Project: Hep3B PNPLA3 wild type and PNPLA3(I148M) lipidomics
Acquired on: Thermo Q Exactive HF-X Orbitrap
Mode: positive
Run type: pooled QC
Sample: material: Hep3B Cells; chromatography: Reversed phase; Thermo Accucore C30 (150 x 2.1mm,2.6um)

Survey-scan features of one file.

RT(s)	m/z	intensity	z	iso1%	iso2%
1177	927.7394	4.8e6	1	68	25
1177	952.7966	4.7e6	1	81	22
1177	1775.5078	2.1e6	1	139	77
1177	597.4876	1.7e6	-	-	-
1177	879.7420	1.7e6	-	-	-
1177	964.9080	1.7e6	-	-	-
1177	888.9686	1.5e6	-	-	-
1177	944.7172	1.4e6	-	-	-
1177	1697.4612	1.3e6	1	76	-
1177	904.6743	1.3e6	-	-	-
1177	438.3787	1.1e6	-	-	-
1177	889.9601	9.1e5	-	-	-
1177	1001.8241	9.1e5	-	-	-
1177	504.0404	7.9e5	-	-	-
1177	224.1940	7.5e5	-	-	-
1177	224.1884	6.4e5	-	-	-
1177	399.2500	5.8e5	-	-	-
1178	718.6455	2.6e6	-	-	-
1178	625.5181	1.5e6	-	-	-
1178	658.5957	1.3e6	-	-	-
1179	1673.4610	4.4e6	1	128	-
1179	700.6060	1.7e6	-	-	-
1179	482.4049	1.6e6	-	-	-
1179	623.5033	1.3e6	-	-	-
1180	876.7631	7.4e6	1	76	21
1180	841.6680	5.5e6	-	-	-
1180	1699.4745	5.1e6	1	118	-
1180	842.6711	4.9e6	1	30	-
1180	1647.4425	2.3e6	1	104	-
1180	1644.3733	1.7e6	-	-	-
1180	540.4468	1.6e6	-	-	-
1180	205.1861	1.3e6	-	-	-
1180	815.6517	4.7e6	1	55	-
1180	827.6554	2.4e6	1	50	-
1180	788.2160	1.6e6	-	-	-
1180	584.4728	1.3e6	-	-	-
1180	205.4321	1.0e6	-	-	-
1180	605.5414	9.6e5	-	-	-
1181	850.7502	6.0e6	1	49	26
1181	821.6689	3.1e6	-	-	-
1181	520.5081	2.6e6	-	-	-
1181	837.7722	2.0e6	-	-	-
1181	1619.3586	1.7e6	-	-	-
1182	1602.3790	5.2e6	1	113	64
1182	1628.3963	4.2e6	1	136	-
1182	665.6546	4.1e6	-	-	-
1182	1576.3666	2.8e6	1	146	80
1182	302.7895	1.6e6	-	-	-
1182	814.8997	1.4e6	-	-	-
1182	211.6901	1.3e6	-	-	-
1182	205.4367	9.9e5	-	-	-
1183	773.6623	3.8e6	1	69	-
1183	846.8288	3.7e6	-	-	-
1183	813.9076	2.7e6	-	-	-
1183	526.4311	2.2e6	-	-	-
1183	801.3148	2.2e6	-	-	-
1183	1519.3793	1.9e6	-	-	-
1183	205.1808	1.6e6	-	-	-
1184	699.6029	3.4e6	-	-	-
1184	1654.4138	3.0e6	1	129	-
1184	996.8019	2.9e6	-	-	-
1184	211.6846	1.5e6	-	-	-
1184	1679.4925	1.4e6	-	-	-
1184	904.7875	1.3e6	-	-	-
1184	703.6548	1.2e6	-	-	-
1185	1680.4307	2.2e6	-	-	-
1185	960.8013	1.8e6	-	-	-
1186	943.7145	2.2e6	1	83	-
1186	869.6891	1.1e6	-	-	-
1186	246.1012	1.1e6	-	-	-
1186	211.9406	8.2e5	-	-	-
1187	927.7401	5.8e6	1	62	33
1187	623.5024	2.9e6	1	49	-
1187	839.5994	2.6e6	-	-	-
1187	1731.4470	1.9e6	-	-	-
1187	840.5888	1.7e6	-	-	-
1187	889.8044	1.6e6	-	-	-
1187	855.0161	1.5e6	-	-	-
1187	211.9356	9.4e5	-	-	-
1188	1725.4906	7.8e6	1	112	97
1188	1751.5045	7.0e6	1	136	79
1188	901.7257	5.6e6	1	69	-
1188	1777.5222	3.2e6	1	109	94
1188	854.0018	2.5e6	-	-	-
1188	214.4364	2.1e6	-	-	-
1188	1757.4613	1.8e6	-	-	-
1188	865.2819	1.7e6	-	-	-
1188	339.2889	1.2e6	-	-	-
1188	338.3415	1.1e6	-	-	-
1188	866.2727	1.0e6	-	-	-
1188	713.6555	9.3e5	-	-	-
1188	902.7807	5.8e6	1	70	-
1188	867.6839	5.5e6	1	54	-
1188	1267.1581	3.1e6	1	59	-
1188	917.6986	2.8e6	-	-	-
1188	952.7988	2.5e6	-	-	-
1188	1706.4437	2.0e6	-	-	-
1188	880.3552	1.6e6	-	-	-
1188	914.8183	1.4e6	-	-	-
1188	881.3693	9.1e5	-	-	-
1188	218.1887	7.9e5	-	-	-
1189	1250.1354	3.3e6	1	66	56
1189	1681.4327	2.4e6	1	71	-
1189	888.7974	2.2e6	-	-	-
1189	597.4867	1.8e6	-	-	-
1189	961.8052	1.2e6	-	-	-
1189	1445.0213	8.6e5	-	-	-
1190	578.5219	5.6e6	-	-	-
1190	875.7093	1.9e6	-	-	-
1190	1638.4615	1.8e6	-	-	-
1190	724.6038	1.7e6	-	-	-
1190	834.7078	9.7e5	-	-	-
1191	1612.4435	1.5e6	-	-	-
1191	986.8166	1.4e6	-	-	-
1192	928.7947	4.3e6	1	81	-
1192	732.5488	1.2e6	-	-	-
1193	893.6995	5.2e6	1	69	-
1193	914.7770	5.1e6	1	63	-
1193	746.6588	3.1e6	-	-	-
1193	1729.5117	3.0e6	1	44	-
1193	1707.4465	2.0e6	1	75	-
1193	855.7428	1.5e6	-	-	-
1193	627.5342	1.3e6	-	-	-
1193	915.7390	1.3e6	-	-	-
1193	725.6877	1.1e6	-	-	-
1193	889.7245	1.1e6	-	-	-
1193	352.2455	9.8e5	-	-	-
1193	504.0404	8.1e5	-	-	-
1194	985.8796	2.8e6	-	-	-
1194	729.6576	2.3e6	-	-	-
1194	955.8140	1.9e6	-	-	-
1194	1733.4649	1.5e6	-	-	-
1194	829.7268	1.4e6	-	-	-
1194	664.4567	1.1e6	-	-	-
1194	369.3511	8.9e5	-	-	-
1195	1449.0507	4.3e6	1	86	46
1195	1423.0353	4.2e6	1	77	53
1195	1754.5227	3.5e6	-	-	-
1195	920.7187	2.1e6	-	-	-
1195	1796.4818	1.8e6	1	102	-
1196	599.5027	4.0e6	1	47	-
1196	704.6287	1.4e6	-	-	-
1197	969.7298	6.8e6	1	59	31
1197	1004.8272	6.5e6	1	58	26
1197	1879.5710	5.3e6	1	151	96
1197	589.5184	4.4e6	1	40	-
1197	990.8442	3.1e6	1	55	-
1197	989.8303	1.9e6	-	-	-
1197	683.6565	1.8e6	-	-	-
1197	746.5630	1.5e6	-	-	-
1197	584.4733	1.3e6	-	-	-
1197	964.9100	1.2e6	-	-	-
1198	649.5184	5.9e6	1	59	-
1198	943.7143	4.2e6	1	79	-
1198	931.7728	3.3e6	-	-	-
1198	1791.5363	2.8e6	1	151	89
1198	237.1958	1.8e6	-	-	-
1198	1458.0424	1.7e6	-	-	-
1198	237.2025	1.6e6	-	-	-
1198	839.7860	1.1e6	-	-	-
1198	628.4981	1.1e6	-	-	-
1198	282.2789	1.0e6	-	-	-
1198	563.5031	7.6e6	1	44	-
1198	1739.5065	7.1e6	1	143	83
1198	578.5220	6.8e6	1	20	-
1198	1853.5523	6.8e6	1	178	101
1198	1765.5231	5.8e6	1	151	103
1198	978.8111	5.3e6	1	65	-
1198	1827.5365	5.3e6	1	119	-
1198	561.4875	5.2e6	1	59	-
1198	813.6931	4.8e6	1	46	-
1198	905.7549	3.8e6	1	61	-
1198	523.4716	3.8e6	1	41	-
1198	923.8965	3.7e6	-	-	-
1198	1652.4785	3.5e6	1	75	-
1198	1625.4575	3.4e6	1	125	48
1198	214.4300	3.3e6	-	-	-
1198	509.4564	3.3e6	-	-	-
1198	914.6467	2.6e6	-	-	-
1198	940.3161	2.4e6	-	-	-
1198	931.0336	2.4e6	-	-	-
1198	957.4022	2.3e6	1	61	-
1198	968.8829	1.7e6	-	-	-
1198	1679.5005	1.5e6	-	-	-
1198	717.6137	1.5e6	-	-	-
1198	941.3069	1.2e6	-	-	-
1198	230.9433	1.1e6	-	-	-
1198	230.6983	1.1e6	-	-	-
1198	290.2685	1.0e6	-	-	-
1198	512.4153	8.6e5	-	-	-
1199	535.4718	7.8e6	1	35	-
1199	1689.4901	5.7e6	1	79	41
1199	1803.5364	5.0e6	1	132	-
1199	1713.4908	4.9e6	1	124	-
1199	1777.5229	4.2e6	1	111	-
1199	623.5026	3.7e6	1	59	-
1199	1663.4754	2.6e6	1	146	65
1199	302.7937	1.5e6	-	-	-
1199	1639.4660	1.2e6	-	-	-
1200	839.7095	6.9e6	1	61	16
1200	551.5030	6.2e6	1	39	-
1200	1751.5036	3.3e6	-	-	-
1200	890.7793	3.1e6	1	88	-
1200	838.7706	2.2e6	-	-	-
1200	864.7685	1.4e6	-	-	-
1200	540.4466	1.1e6	-	-	-
1201	901.7260	7.2e6	1	54	-
1201	917.6995	3.1e6	-	-	-
1201	1477.0733	3.0e6	1	33	-
1201	537.4873	2.8e6	1	37	-
1201	876.7856	2.3e6	-	-	-
1201	787.6780	1.7e6	-	-	-
1201	419.3151	1.3e6	-	-	-
1202	962.8163	4.0e6	1	86	-
1202	1717.5097	2.3e6	-	-	-
1202	855.6837	2.1e6	1	56	-
1202	979.7719	1.4e6	-	-	-
1202	829.6685	1.1e6	-	-	-
1202	548.4750	9.8e5	-	-	-
1203	865.7256	6.5e6	1	51	-
1203	891.7404	3.5e6	1	56	-
1203	916.7945	2.5e6	1	72	-
1203	587.5031	1.9e6	-	-	-
1203	867.6834	1.4e6	-	-	-
1203	663.6384	1.2e6	-	-	-
1203	588.5064	1.2e6	-	-	-
1203	565.5661	8.4e5	-	-	-
1204	881.6998	1.7e6	-	-	-
1204	825.6943	1.4e6	-	-	-
1204	338.3412	9.2e5	-	-	-
1205	971.7456	2.9e6	-	-	-
1205	760.5835	2.0e6	-	-	-
1206	1006.8425	2.7e6	1	68	-
1206	702.6502	2.0e6	-	-	-
1206	917.6229	1.9e6	-	-	-
1206	724.6048	1.6e6	-	-	-
1206	679.5666	1.3e6	-	-	-
1206	701.5823	8.8e5	-	-	-
1207	966.8452	3.3e6	-	-	-
1207	1768.5371	2.9e6	1	79	-
1207	933.0777	2.7e6	-	-	-
1207	916.6348	2.6e6	-	-	-
1207	313.3210	2.0e6	-	-	-
1207	653.5490	1.5e6	-	-	-
1207	627.5287	1.1e6	-	-	-
1207	965.8277	3.2e6	-	-	-
1207	231.1956	2.5e6	-	-	-
1207	1836.5245	2.2e6	1	154	-
1207	1794.5553	2.1e6	-	-	-
1208	907.7747	5.5e6	1	82	-
1208	1883.6007	3.7e6	1	71	47
1208	919.7143	3.2e6	-	-	-
1208	1811.5126	2.7e6	1	78	-
1208	658.5090	2.3e6	-	-	-
1208	231.2025	1.9e6	-	-	-
1208	798.7440	1.8e6	-	-	-
1208	231.4468	1.5e6	-	-	-
1208	231.4532	1.5e6	-	-	-
1209	599.5028	5.4e6	1	28	-
1209	881.7522	5.0e6	1	49	-
1209	651.5337	4.9e6	1	40	-
1209	939.8134	2.6e6	1	82	-
1209	934.7926	2.0e6	-	-	-
1209	224.6982	1.7e6	-	-	-
1209	224.6923	1.5e6	-	-	-
1211	1703.5050	4.0e6	1	115	-
1212	904.7960	6.0e6	-	-	-
1212	857.7569	2.8e6	-	-	-
1213	857.0621	3.4e6	-	-	-
1213	842.5744	3.1e6	-	-	-
1213	212.1939	3.0e6	-	-	-
1213	212.4446	2.0e6	-	-	-
1213	879.7889	2.0e6	-	-	-
1214	875.6881	5.8e6	-	-	-
1214	218.9484	2.3e6	-	-	-
1214	212.4395	2.1e6	-	-	-
1214	869.6980	2.9e6	-	-	-
1214	218.6922	2.7e6	-	-	-
1214	848.3172	2.4e6	-	-	-
1215	867.2645	6.2e6	1	59	-
1215	856.0505	5.7e6	-	-	-
1215	882.4034	5.6e6	-	-	-
1215	214.4283	4.8e6	-	-	-
1215	815.8973	4.5e6	-	-	-
1215	883.4178	3.7e6	-	-	-
1215	212.1886	2.7e6	-	-	-
1215	218.6980	2.3e6	-	-	-
1215	205.6897	1.8e6	-	-	-
1216	841.5822	6.1e6	-	-	-
1216	1684.4649	2.6e6	1	158	-
1216	831.7405	2.5e6	-	-	-
1217	801.6943	2.4e6	-	-	-
1218	214.4319	6.6e6	-	-	-
1218	910.7875	3.8e6	-	-	-
1218	1807.5676	3.2e6	1	98	-
1218	1756.5431	2.6e6	-	-	-
1218	225.2018	1.8e6	-	-	-
1219	857.7590	2.4e6	-	-	-
1220	874.8860	6.9e6	-	-	-
1220	1711.4807	4.0e6	-	-	-
1220	665.6542	3.9e6	-	-	-
1220	1781.5542	3.2e6	-	-	-
1220	916.8297	2.8e6	-	-	-
1220	1736.4984	2.7e6	1	120	72
1220	218.9434	1.5e6	-	-	-
1221	930.8123	5.2e6	1	76	-
1221	895.7144	5.2e6	1	48	-
1221	860.7671	4.1e6	1	64	-
1221	1755.5388	3.2e6	-	-	-
1221	905.8000	2.5e6	-	-	-
1221	1834.5851	2.2e6	-	-	-
1221	1762.5142	1.7e6	1	168	-
1222	1693.5216	5.4e6	1	95	59
1222	834.7548	2.6e6	-	-	-
1222	668.6158	2.1e6	-	-	-
1223	1667.5071	2.4e6	1	163	81
1223	837.7262	1.5e6	-	-	-
1223	967.8846	1.2e6	-	-	-
1224	1835.5971	4.1e6	1	147	85
1224	947.7447	3.5e6	1	56	-
1224	1026.8468	3.1e6	1	68	-
1224	718.6455	2.3e6	1	65	-
1224	1788.5256	1.7e6	-	-	-
1224	729.6574	1.6e6	-	-	-
1224	231.6999	1.3e6	-	-	-
1224	540.4468	1.0e6	-	-	-
1224	909.7866	4.1e6	-	-	-
1224	982.8402	3.9e6	-	-	-
1224	957.8310	3.7e6	-	-	-
1224	921.7289	3.5e6	1	80	-
1224	908.7571	2.7e6	-	-	-
1224	942.8401	2.3e6	-	-	-
1224	991.8519	1.6e6	-	-	-
1224	231.7058	1.2e6	-	-	-
1224	225.4471	1.1e6	-	-	-
1225	703.6246	5.7e6	-	-	-
1225	683.6078	3.8e6	-	-	-
1225	883.7743	3.6e6	1	64	-
1225	570.4571	1.8e6	-	-	-
1225	759.6721	1.8e6	-	-	-
1225	482.4047	1.4e6	-	-	-
1226	1054.8796	6.5e6	1	70	-
1226	945.8294	4.2e6	-	-	-
1226	702.6506	2.2e6	1	48	-
1226	1751.5120	2.1e6	-	-	-
1226	1777.5264	2.1e6	-	-	-
1226	717.6138	1.1e6	-	-	-
1227	944.8252	4.2e6	-	-	-
1227	909.7305	3.1e6	-	-	-
1227	881.1059	1.9e6	-	-	-
1227	896.5953	1.8e6	-	-	-
1227	556.4411	1.7e6	-	-	-
1227	1725.4952	1.2e6	-	-	-
1227	725.6871	1.1e6	-	-	-
1228	918.8102	6.7e6	1	55	-
1228	1822.5910	3.3e6	1	126	-
1228	870.2434	2.8e6	-	-	-
1228	1739.5101	2.6e6	-	-	-
1228	855.4243	2.6e6	-	-	-
1228	1030.8707	1.9e6	-	-	-
1228	963.9064	1.8e6	-	-	-
1228	617.5490	1.6e6	-	-	-
1229	883.7150	4.1e6	1	65	-
1229	1713.4939	4.0e6	1	70	-
1229	215.6924	1.6e6	-	-	-
1229	215.9434	1.4e6	-	-	-
1230	1687.4805	3.0e6	-	-	-
1230	1795.5690	2.8e6	1	121	-
1230	215.6981	1.6e6	-	-	-
1230	1778.5296	1.5e6	-	-	-
1230	209.1888	1.4e6	-	-	-
1231	892.7957	5.1e6	1	62	-
1231	1774.5792	4.0e6	-	-	-
1231	857.6992	2.8e6	-	-	-
1231	1770.5564	2.8e6	-	-	-
1231	985.8817	2.6e6	-	-	-
1232	591.5326	4.8e6	1	41	-
1232	1631.4977	4.3e6	-	-	-
1232	955.7757	2.8e6	1	54	-
1232	614.4832	2.1e6	-	-	-
1232	579.5297	1.8e6	-	-	-
1232	526.4311	1.4e6	-	-	-
1232	482.4051	1.2e6	-	-	-
1233	815.7083	3.6e6	-	-	-
1233	906.7596	3.0e6	-	-	-
1233	1800.5958	2.7e6	-	-	-
1233	687.6301	2.5e6	-	-	-
1233	666.6009	2.2e6	-	-	-
1233	1824.6026	4.6e6	1	88	-
1233	699.6027	3.0e6	-	-	-
1233	760.5815	1.3e6	-	-	-
1234	1034.8725	6.7e6	1	77	-
1234	999.7770	5.5e6	1	83	-
1234	1849.6170	3.7e6	1	105	69
1234	979.7563	3.3e6	-	-	-
1234	657.5921	2.9e6	-	-	-
1234	1020.8926	2.6e6	1	68	-
1234	244.7075	1.5e6	-	-	-
1234	244.7142	1.2e6	-	-	-
1235	994.8757	2.7e6	-	-	-
